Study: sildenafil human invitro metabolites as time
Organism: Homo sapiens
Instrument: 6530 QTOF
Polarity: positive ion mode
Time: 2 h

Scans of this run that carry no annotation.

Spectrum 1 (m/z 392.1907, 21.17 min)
tall, above 30% of base peak: [100.0458; 107.0811; 283.1136]
medium, 5-30%: [105.0511; 112.9884; 120.0305; 124.0676; 147.0642; 149.0184; 150.0462; 155.0380; 177.0552; 186.9137; 218.9637; 221.0926; 227.0758; 229.1094; 232.8747; 239.0449; 254.0732; 256.0771; 266.7665; 269.1037; 299.1063; 335.0830; 336.0575; 348.0700; 364.1053]

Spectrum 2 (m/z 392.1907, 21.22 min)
tall, above 30% of base peak: [100.0452]
medium, 5-30%: [108.0405; 117.0605; 119.0394; 121.0928; 136.0647; 137.0526; 149.9745; 166.0929; 181.0944; 183.1180; 188.9307; 199.0315; 200.9166; 203.0387; 213.0583; 214.9432; 216.8954; 224.0889; 225.0824; 227.0817; 232.8669; 255.1394; 257.0626; 268.1032; 287.8137; 334.0547; 348.0658]

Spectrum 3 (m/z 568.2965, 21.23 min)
tall, above 30% of base peak: [100.0500]
medium, 5-30%: [111.0784; 125.0633; 143.0815; 147.0795; 153.0547; 155.0717; 166.9420; 200.0797; 228.1341; 299.8402; 303.1317; 306.8493; 314.6584; 396.1159; 429.7306; 436.2298; 440.8594; 494.7971; 540.2271; 557.6628]
short, below 5%: [280.7044; 441.0026]

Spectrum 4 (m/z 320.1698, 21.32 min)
tall, above 30% of base peak: [100.0473; 107.0486; 125.0607; 128.9445; 202.9032; 258.0619]
medium, 5-30%: [100.8589; 101.0212; 110.0671; 110.0895; 115.0530; 131.0767; 134.8856; 140.0094; 142.9852; 143.8834; 156.8313; 177.0633; 183.0787; 196.1971; 199.0669; 202.9464; 214.8559; 216.8624; 220.9282]

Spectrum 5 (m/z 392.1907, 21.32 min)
tall, above 30% of base peak: [100.0480; 101.0452; 136.0570; 232.8851; 257.9093; 328.7604; 336.0031]
medium, 5-30%: [108.0870; 113.0664; 118.0248; 136.9278; 138.9973; 141.0634; 157.0862; 183.0871; 188.9053; 191.0950; 220.8793; 226.0741; 227.8631; 234.9264; 252.0051; 256.0939; 256.8350; 270.1406; 287.0446; 304.9991; 378.2786]

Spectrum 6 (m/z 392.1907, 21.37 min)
tall, above 30% of base peak: [100.0475; 136.0587]
medium, 5-30%: [145.1216; 156.8861; 200.0801; 216.8484; 219.1494; 224.8488; 232.8704; 233.8734; 256.1031; 278.8804; 284.1195]
short, below 5%: [150.0596; 203.2229; 222.8744; 258.8535]

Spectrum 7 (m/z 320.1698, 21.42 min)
tall, above 30% of base peak: [100.0469]
medium, 5-30%: [100.9907; 101.0495; 121.0985; 125.0590; 128.9395; 136.9687; 138.9968; 142.9148; 171.8618; 182.9135; 190.0879; 198.0675; 202.9080]
short, below 5%: [215.8754; 270.8064]

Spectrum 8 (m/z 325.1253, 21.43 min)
tall, above 30% of base peak: [176.8915; 189.1244; 202.9039]
medium, 5-30%: [134.9288; 136.0683; 140.0027; 145.0236; 152.9012; 152.9662; 195.8664; 284.0813; 299.2203]
short, below 5%: [123.9250; 143.9520; 216.0394]

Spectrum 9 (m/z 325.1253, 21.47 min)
tall, above 30% of base peak: [151.0328; 168.9570; 202.9063]
medium, 5-30%: [110.9021; 110.9706; 112.9733; 119.0516; 122.9990; 136.9351; 148.0679; 151.1819; 178.9579; 195.1031; 197.0930; 203.1957; 224.1268; 224.1815; 272.0997]
short, below 5%: [154.8146; 158.1100; 241.0494; 301.3765; 312.9033]

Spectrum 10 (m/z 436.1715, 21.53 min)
tall, above 30% of base peak: [283.1207]
medium, 5-30%: [100.0507; 112.8974; 128.0049; 131.0488; 136.0577; 137.0698; 166.0996; 167.0590; 174.0411; 178.1125; 200.0814; 218.8797; 226.0878; 227.0936; 238.9189; 239.0971; 241.0931; 254.0826; 255.1204; 256.0956; 269.1366; 284.1179; 299.1005; 311.1583; 313.1538; 332.7754; 419.2076]

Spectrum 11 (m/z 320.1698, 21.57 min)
tall, above 30% of base peak: [100.0488; 122.9410; 125.0638; 156.9472]
medium, 5-30%: [126.8931; 129.0303; 142.0842; 144.9119; 147.8594; 152.9058; 155.1995; 160.8353; 171.0561; 184.8943; 198.9375; 202.9134; 218.8998; 218.9403; 220.9112; 229.7790; 241.3065; 269.2658; 286.7086]
short, below 5%: [100.0991; 101.1394]

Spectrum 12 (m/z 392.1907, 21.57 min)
tall, above 30% of base peak: [100.0459; 108.0384; 120.0803; 140.0644; 208.0827; 212.1121; 222.1063; 266.8739; 276.8669]
medium, 5-30%: [119.9120; 136.9239; 147.0721; 148.0048; 155.0679; 170.1114; 171.0764; 174.1025; 203.0963; 203.1924; 214.0764; 216.9312; 221.9194; 232.1039; 269.8038; 276.9627; 292.8331; 300.8699; 350.0059]
